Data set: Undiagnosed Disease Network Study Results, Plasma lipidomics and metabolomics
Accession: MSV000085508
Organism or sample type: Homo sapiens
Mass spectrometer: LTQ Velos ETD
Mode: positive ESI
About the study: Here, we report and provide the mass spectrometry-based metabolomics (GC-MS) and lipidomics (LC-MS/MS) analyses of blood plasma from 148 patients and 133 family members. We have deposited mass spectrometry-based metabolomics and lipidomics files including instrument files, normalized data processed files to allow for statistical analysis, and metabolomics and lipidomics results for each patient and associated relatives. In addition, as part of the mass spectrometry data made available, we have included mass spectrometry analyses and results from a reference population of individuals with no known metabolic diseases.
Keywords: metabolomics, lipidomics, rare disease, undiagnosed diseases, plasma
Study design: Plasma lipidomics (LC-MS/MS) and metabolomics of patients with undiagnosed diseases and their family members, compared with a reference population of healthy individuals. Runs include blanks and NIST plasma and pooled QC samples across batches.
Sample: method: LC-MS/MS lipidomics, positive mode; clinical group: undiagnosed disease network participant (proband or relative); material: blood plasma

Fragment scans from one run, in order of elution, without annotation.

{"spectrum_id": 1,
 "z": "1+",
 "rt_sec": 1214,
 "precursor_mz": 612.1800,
 "mz": [357.0668, 355.0689, 221.0839, 356.0698, 281.0506, 285.0089, 402.9816, 149.0445, 266.9984, 283.0475, 223.0801, 268.9951, 287.0063, 147.0653, 222.0843, 417.0327, 282.0512, 267.9984, 299.0606, 286.0095, 400.9836, 239.0951, 301.0580, 401.9833, 328.9621, 151.0405, 415.0345, 420.9926, 149.0624, 416.0374, 326.9626, 150.0438, 344.9759, 240.0936, 167.0544, 300.0627],
 "intensity": [100, 60, 53, 42, 32, 28, 28, 27, 26, 23, 22, 19, 18, 17, 15, 14, 12, 11, 11, 11, 10, 10, 9, 8, 6, 5, 5, 5, 4, 4, 4, 3, 3, 3, 3, 2]}

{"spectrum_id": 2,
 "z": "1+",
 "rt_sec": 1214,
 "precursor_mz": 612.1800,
 "mz": [357.0931, 355.1127, 356.1187, 578.9984, 281.1411, 221.0833, 283.1688, 373.2105, 595.2233, 371.0388, 222.0673, 223.1437, 282.0515, 417.0552, 269.1178, 372.1579],
 "intensity": [100, 56, 36, 9, 5, 4, 4, 3, 3, 3, 2, 2, 2, 2, 2, 2]}

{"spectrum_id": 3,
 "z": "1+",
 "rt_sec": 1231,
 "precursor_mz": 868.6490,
 "mz": [810.4433, 808.5074, 809.5449, 502.3216, 506.2885, 584.2328, 783.6400, 266.0164, 605.3766, 526.2603],
 "intensity": [100, 24, 17, 15, 8, 6, 3, 3, 2, 2]}

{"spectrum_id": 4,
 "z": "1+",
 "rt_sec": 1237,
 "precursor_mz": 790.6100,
 "mz": [184.0729, 185.0765, 186.0773, 187.0807, 124.9995],
 "intensity": [100, 42, 40, 8, 4]}

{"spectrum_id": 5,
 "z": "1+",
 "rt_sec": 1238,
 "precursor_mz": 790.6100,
 "mz": [183.9982, 185.0050, 186.0114, 187.0119],
 "intensity": [100, 45, 38, 7]}

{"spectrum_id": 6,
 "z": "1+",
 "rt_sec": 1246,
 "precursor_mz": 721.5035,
 "mz": [184.0725, 551.3242, 185.0774, 607.3843, 495.2707, 531.0288, 560.1841, 586.4972, 280.0998, 451.4909, 133.9271, 122.0935, 378.2613, 682.2230, 145.9201, 203.2117],
 "intensity": [100, 25, 17, 15, 10, 8, 8, 7, 7, 7, 7, 7, 6, 6, 6, 6]}

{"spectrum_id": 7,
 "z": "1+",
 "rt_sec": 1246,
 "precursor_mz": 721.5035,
 "mz": [184.0551, 580.6359, 280.3378, 184.9123, 597.6945, 663.5748, 595.6945, 598.7043, 362.3497, 623.7565, 489.3248, 283.1562, 575.5944, 281.6979, 675.8903, 626.8275, 596.6501],
 "intensity": [100, 35, 34, 24, 12, 11, 6, 5, 5, 5, 5, 3, 3, 3, 3, 2, 2]}

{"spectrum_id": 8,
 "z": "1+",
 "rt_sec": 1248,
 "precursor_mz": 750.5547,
 "mz": [551.3276, 607.3895, 184.0729, 495.2650, 146.9815, 185.0763, 663.4539, 626.5172, 604.5356, 387.2891, 361.2740, 359.2584, 625.5173, 124.9999, 186.0783, 439.2101, 390.2779, 518.6655, 119.0868, 96.0501, 562.4269, 102.9679, 370.1110],
 "intensity": [100, 74, 65, 44, 28, 16, 16, 13, 10, 9, 7, 5, 5, 4, 4, 3, 3, 2, 2, 2, 2, 2, 2]}

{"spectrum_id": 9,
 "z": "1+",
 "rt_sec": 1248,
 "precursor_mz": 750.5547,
 "mz": [663.3318, 626.4455, 625.4493, 607.3010, 184.0057, 364.2302, 392.2170, 390.2305, 387.1651, 732.5215],
 "intensity": [100, 19, 18, 11, 10, 5, 4, 4, 3, 2]}

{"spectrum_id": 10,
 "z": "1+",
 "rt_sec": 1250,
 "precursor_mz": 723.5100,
 "mz": [664.4708, 663.4866, 599.5167, 625.6365, 608.4313, 184.0503, 598.5773, 706.4381, 186.1499, 576.6670, 577.6929, 429.4316, 662.5438],
 "intensity": [100, 51, 20, 8, 6, 5, 4, 3, 2, 2, 2, 2, 2]}

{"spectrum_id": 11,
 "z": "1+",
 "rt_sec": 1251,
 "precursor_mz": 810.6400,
 "mz": [184.0211, 750.5077, 751.4705, 626.5320, 792.6473, 184.9837, 627.5061, 749.7720, 630.6324, 791.6857],
 "intensity": [100, 50, 21, 8, 8, 7, 6, 6, 4, 3]}

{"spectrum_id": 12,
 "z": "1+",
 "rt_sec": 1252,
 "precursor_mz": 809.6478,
 "mz": [749.5029, 184.0481, 750.4930, 625.5347, 791.5964, 626.5107],
 "intensity": [100, 84, 60, 19, 13, 11]}
